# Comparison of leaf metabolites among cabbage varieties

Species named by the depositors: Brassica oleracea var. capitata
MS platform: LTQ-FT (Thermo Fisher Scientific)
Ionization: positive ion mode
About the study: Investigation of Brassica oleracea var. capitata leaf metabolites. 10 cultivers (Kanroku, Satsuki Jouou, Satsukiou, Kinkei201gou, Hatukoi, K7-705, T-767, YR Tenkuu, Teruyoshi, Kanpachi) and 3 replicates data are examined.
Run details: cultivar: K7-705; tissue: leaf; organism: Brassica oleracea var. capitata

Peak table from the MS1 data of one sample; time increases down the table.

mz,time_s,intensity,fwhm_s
359.741,3054,1.1e4,37
237.187,3054,8.4e3,34
702.480,3054,7.7e3,72
308.000,3055,4.3e4,35
705.526,3055,2.0e4,78
1062.508,3055,1.8e4,64
1088.521,3055,1.1e4,47
733.478,3055,8.4e3,10
1153.657,3057,1.4e4,10
704.210,3057,1.1e4,14
943.655,3057,1.0e4,9
1062.532,3057,9.9e3,32
574.491,3057,9.8e3,23
1084.518,3057,9.5e3,36
704.510,3057,9.0e3,18
810.455,3057,8.4e3,61
309.997,3059,3.1e4,12
998.769,3059,2.4e4,62
1023.782,3059,1.9e4,28
1040.810,3059,1.7e4,55
780.555,3059,1.4e4,54
1102.615,3059,1.3e4,52
866.531,3059,1.2e4,47
1083.501,3059,9.1e3,23
724.508,3059,8.0e3,41
643.588,3061,9.9e3,25
1014.793,3062,2.7e4,107
617.514,3062,1.6e4,14
1101.560,3062,8.4e3,12
1317.755,3064,2.7e4,116
1320.774,3064,2.2e4,38
1295.770,3064,2.0e4,145
612.208,3064,1.6e4,82
1039.796,3064,1.6e4,70
1140.702,3064,8.8e3,11
377.047,3066,1.5e4,19
1037.780,3066,1.5e4,82
1122.645,3066,1.4e4,48
1119.801,3066,9.5e3,22
1101.633,3068,2.0e4,133
919.654,3068,1.5e4,15
1139.852,3068,8.0e3,11
732.482,3070,1.5e4,56
266.232,3070,1.4e4,27
796.594,3070,1.4e4,32
702.537,3070,1.3e4,56
733.532,3070,1.2e4,29
1041.813,3070,1.1e4,47
733.584,3070,8.1e3,20
607.292,3070,6.9e3,45
1101.614,3071,1.9e4,43
311.995,3071,1.6e4,34
359.751,3071,1.4e4,77
640.286,3071,1.3e4,11
1127.692,3071,1.1e4,39
943.656,3071,1.0e4,7
1119.769,3071,8.4e3,31
1083.620,3071,8.3e3,9
718.539,3071,8.0e3,24
729.444,3071,6.9e3,16
336.326,3073,4.0e4,13
1065.639,3073,1.1e4,69
379.047,3073,9.0e3,49
1139.732,3073,7.9e3,11
1321.782,3075,1.6e4,102
658.510,3077,2.2e4,45
1441.030,3077,8.8e3,17
237.187,3077,8.7e3,22
655.277,3079,2.8e4,11
1038.794,3079,2.1e4,66
539.624,3079,1.1e4,17
1340.838,3079,1.1e4,13
1102.775,3079,8.0e3,13
309.997,3081,3.5e4,20
685.453,3081,8.6e3,56
382.036,3081,6.8e3,22
702.214,3083,3.1e4,170
1146.755,3083,1.5e4,88
311.995,3083,1.3e4,26
382.029,3084,4.4e4,67
1028.809,3084,7.5e3,20
380.015,3084,7.5e3,15
1140.590,3084,7.3e3,20
1319.770,3086,2.7e4,102
776.233,3086,1.9e4,95
1102.637,3086,1.2e4,71
842.695,3086,1.2e4,16
614.484,3088,1.9e4,22
811.402,3088,1.2e4,18
610.211,3088,1.0e4,70
376.054,3088,8.2e3,14
308.000,3090,5.0e4,19
309.997,3090,4.1e4,7
842.714,3092,1.0e4,57
1084.513,3092,9.7e3,7
1140.699,3094,9.5e3,25
842.627,3095,1.7e4,66
378.048,3095,1.2e4,21
1124.796,3095,1.0e4,36
657.266,3095,9.0e3,11
865.527,3097,2.0e4,70
609.269,3097,2.0e4,30
842.652,3097,1.8e4,34
810.437,3097,1.1e4,87
309.997,3099,3.6e4,26
377.046,3099,1.9e4,21
1118.793,3099,8.9e3,12
1140.732,3099,7.8e3,16
376.022,3101,2.6e4,14
999.558,3101,1.8e4,26
625.458,3101,1.5e4,24
311.995,3101,1.3e4,36
630.191,3101,1.2e4,30
359.749,3101,1.0e4,18
1147.759,3101,9.5e3,53
1123.506,3101,9.3e3,69
1082.500,3101,8.3e3,43
810.455,3101,7.1e3,11
1104.705,3102,1.4e4,47
391.274,3102,1.3e4,22
359.745,3102,1.0e4,31
307.994,3102,7.6e3,17
570.458,3104,2.5e4,49
1016.810,3106,1.6e4,92
1134.747,3106,1.2e4,62
1312.063,3106,9.2e3,26
1000.560,3108,1.4e4,19
1090.519,3108,9.4e3,29
818.914,3109,1.5e4,17
599.503,3109,1.2e4,15
768.312,3109,1.1e4,26
766.316,3109,1.0e4,16
1139.731,3109,8.9e3,44
610.307,3109,8.1e3,33
376.021,3111,2.9e4,17
1125.725,3111,1.8e4,12
1370.382,3111,1.3e4,24
1118.763,3111,1.1e4,25
1102.775,3111,7.8e3,43
526.431,3113,1.9e4,26
1444.401,3113,1.3e4,33
1322.792,3113,1.2e4,17
609.238,3113,1.0e4,58
1442.403,3113,7.5e3,32
925.272,3114,1.2e4,55
956.631,3116,4.0e4,26
625.276,3116,2.0e4,99
235.186,3116,1.4e4,90
641.271,3116,1.4e4,120
961.585,3116,1.3e4,22
376.051,3116,1.3e4,121
866.531,3116,1.3e4,48
824.542,3116,8.1e3,19
308.001,3118,4.2e4,10
377.046,3118,1.4e4,15
1369.386,3120,1.4e4,15
1061.515,3120,1.1e4,53
1085.694,3120,1.1e4,37
391.284,3121,4.0e4,13
826.560,3121,1.2e4,7
740.523,3121,1.2e4,59
640.287,3121,1.0e4,22
610.210,3121,9.3e3,41
1124.721,3123,4.9e4,86
482.405,3123,1.9e4,25
309.997,3125,3.9e4,15
1123.534,3125,2.8e4,103
703.213,3125,1.7e4,51
886.557,3125,1.5e4,29
359.748,3125,1.3e4,21
924.272,3125,1.1e4,43
658.510,3125,1.1e4,14
1125.539,3125,6.9e3,20
871.574,3126,4.0e4,88
382.029,3126,3.7e4,10
378.018,3126,2.4e4,10
731.542,3126,1.3e4,7
615.498,3128,4.6e4,41
850.252,3128,1.8e4,16
1114.730,3128,8.7e3,16
816.657,3130,4.8e4,58
308.001,3130,4.4e4,6
1088.522,3130,1.4e4,51
742.539,3130,1.4e4,49
738.507,3130,1.4e4,16
610.274,3130,1.0e4,17
710.484,3130,8.7e3,19
614.484,3131,8.8e3,19
1105.669,3133,4.5e4,140
998.289,3133,1.2e4,60
1139.695,3133,9.0e3,9
1219.775,3133,7.7e3,8
872.577,3134,2.1e4,100
1089.519,3134,1.5e4,15
397.383,3134,1.3e4,68
800.536,3134,1.0e4,22
816.614,3134,9.5e3,36
309.998,3136,3.5e4,20
1495.715,3136,1.7e4,149
1140.583,3136,1.4e4,30
794.536,3136,8.0e3,25
382.029,3137,2.9e4,6
794.578,3139,5.3e4,28
799.534,3139,2.3e4,22
352.321,3139,1.8e4,22
1060.512,3139,1.3e4,25
359.753,3140,1.5e4,23
555.175,3140,1.1e4,11
811.401,3140,1.1e4,12
607.353,3140,7.4e3,9
376.021,3142,2.5e4,20
377.047,3142,1.7e4,12
815.506,3142,1.4e4,31
1065.638,3142,1.3e4,12
1385.825,3142,1.1e4,31
1118.764,3142,1.1e4,14
1123.792,3143,1.7e4,38
608.329,3143,1.7e4,27
235.174,3145,2.0e4,18
726.333,3145,1.0e4,11
1124.757,3147,2.9e4,269
1213.492,3147,1.6e4,15
607.233,3147,1.6e4,17
607.222,3147,1.2e4,21
997.570,3148,3.7e4,15
1215.557,3148,1.5e4,23
724.341,3148,8.5e3,11
655.277,3150,3.6e4,27
1121.641,3150,2.5e4,11
378.018,3150,1.7e4,21
1219.786,3150,1.1e4,9
1140.751,3150,1.1e4,15
841.466,3151,3.8e4,21
817.661,3151,2.1e4,67
1124.537,3151,1.8e4,70
470.357,3151,1.2e4,34
1102.638,3151,1.0e4,9
725.345,3151,7.9e3,17
606.284,3153,2.3e4,26
639.282,3153,2.3e4,20
1216.568,3153,1.8e4,26
629.274,3153,1.7e4,21
1216.598,3154,1.3e4,9
607.337,3154,1.2e4,15
223.596,3154,1.1e4,27
608.339,3154,8.7e3,23
1090.519,3156,1.2e4,20
811.377,3156,7.7e3,42
607.363,3156,7.2e3,24
1123.752,3157,4.9e4,266
308.000,3157,4.1e4,15
1139.694,3157,1.5e4,12
526.431,3157,1.1e4,35
1101.768,3157,7.3e3,39
725.375,3159,3.7e4,38
1318.754,3159,1.2e4,8
1140.576,3159,1.0e4,32
1139.735,3159,9.4e3,32
999.783,3159,9.3e3,12
1104.704,3159,8.8e3,10
236.182,3160,4.0e4,15
1134.746,3160,1.2e4,21
609.310,3160,1.2e4,10
811.402,3162,1.6e4,23
1019.751,3163,1.2e4,26
648.353,3165,2.8e4,8
811.921,3165,2.0e4,52
378.018,3165,1.2e4,9
870.706,3165,8.3e3,7
724.333,3165,7.1e3,18
724.388,3166,7.8e3,15
810.436,3168,1.6e4,18
607.334,3168,1.4e4,15
1121.732,3168,9.6e3,83
1123.826,3168,8.5e3,11
1125.614,3171,2.2e4,246
1213.495,3171,8.3e3,12
643.588,3172,1.2e4,46
1014.793,3172,1.1e4,17
1125.542,3172,8.9e3,44
1101.608,3174,8.3e3,32
309.997,3175,3.3e4,9
1124.794,3175,1.1e4,82
610.211,3175,1.0e4,86
926.268,3175,7.6e3,18
1316.741,3177,1.6e4,83
726.332,3177,8.7e3,21
710.483,3177,8.7e3,15
382.029,3180,3.3e4,35
377.046,3180,1.4e4,29
731.462,3180,1.4e4,61
740.523,3180,1.1e4,35
1114.730,3180,8.4e3,15
308.000,3182,3.8e4,24
309.997,3182,3.0e4,12
378.018,3182,1.8e4,17
1123.506,3182,1.2e4,56
1123.794,3183,1.4e4,8
738.508,3183,1.2e4,34
1020.755,3185,9.0e3,28
469.354,3186,2.3e4,53
430.371,3186,1.3e4,42
1102.637,3186,7.6e3,11
308.000,3188,3.6e4,6
1089.521,3188,1.3e4,20
718.538,3189,1.3e4,9
742.538,3189,1.2e4,39
702.474,3189,8.9e3,32
999.289,3189,8.7e3,21
716.523,3191,2.2e4,72
727.510,3191,1.6e4,71
731.542,3191,1.4e4,58
1140.734,3191,9.6e3,14
308.000,3192,4.0e4,12
497.111,3192,1.4e4,46
379.048,3192,7.3e3,60
495.114,3194,4.3e4,108
540.946,3194,3.2e4,44
1218.776,3194,1.9e4,93
1106.672,3195,2.5e4,100
352.259,3195,1.7e4,51
924.272,3195,1.2e4,26
494.121,3195,1.2e4,15
1036.777,3195,8.6e3,24
1315.738,3197,1.8e4,23
539.628,3197,1.4e4,14
886.557,3197,1.2e4,34
811.400,3197,1.1e4,39
1023.783,3197,1.1e4,14
575.503,3197,1.0e4,43
1139.694,3198,1.3e4,74
1369.385,3198,1.2e4,15
359.745,3198,1.1e4,12
727.364,3200,3.9e4,131
1139.574,3200,1.7e4,199
628.499,3200,1.4e4,17
666.603,3200,1.3e4,8
378.048,3200,1.0e4,33
729.446,3201,1.5e4,25
742.539,3201,1.2e4,25
266.232,3201,1.1e4,16
1442.399,3201,8.6e3,11
885.553,3203,2.2e4,76
726.333,3203,1.1e4,12
688.501,3203,7.9e3,12
381.035,3206,4.1e4,11
308.000,3206,3.6e4,66
1019.751,3206,1.1e4,13
539.608,3206,9.6e3,8
732.466,3206,9.6e3,6
1126.609,3206,9.1e3,8
716.554,3206,8.2e3,19
1140.698,3206,7.9e3,28
824.543,3208,1.8e4,82
584.473,3208,1.5e4,33
1089.520,3208,1.4e4,23
845.693,3208,1.3e4,14
717.526,3208,9.8e3,43
382.029,3209,3.0e4,28
376.021,3209,1.8e4,16
378.018,3209,1.5e4,42
609.270,3209,1.3e4,14
271.188,3209,9.0e3,20
573.488,3209,8.8e3,8
703.213,3209,8.8e3,51
493.117,3211,4.0e4,116
266.232,3211,1.2e4,22
496.117,3211,9.8e3,29
541.281,3212,1.5e4,53
1088.520,3212,1.3e4,65
235.165,3212,1.1e4,25
704.210,3212,8.0e3,13
1101.765,3214,1.0e4,45
723.437,3214,8.2e3,13
1495.701,3215,1.4e4,42
309.998,3217,2.8e4,28
826.560,3217,1.8e4,59
802.559,3217,1.7e4,69
1318.758,3217,1.5e4,36
377.048,3217,1.3e4,16
924.271,3217,1.3e4,14
1442.408,3217,8.1e3,11
609.238,3217,7.0e3,14
844.688,3219,2.5e4,72
615.404,3219,1.3e4,14
599.384,3219,1.1e4,16
810.939,3219,8.4e3,13
376.021,3220,2.3e4,8
617.420,3220,1.8e4,19
1123.793,3220,1.5e4,51
672.525,3220,9.1e3,16
570.458,3220,8.5e3,19
1153.656,3220,7.5e3,8
740.522,3222,8.7e3,11
597.487,3222,8.1e3,8
1101.634,3223,9.7e3,81
728.366,3223,7.4e3,11
1140.584,3225,1.3e4,13
628.499,3226,1.6e4,10
1140.577,3226,1.1e4,50
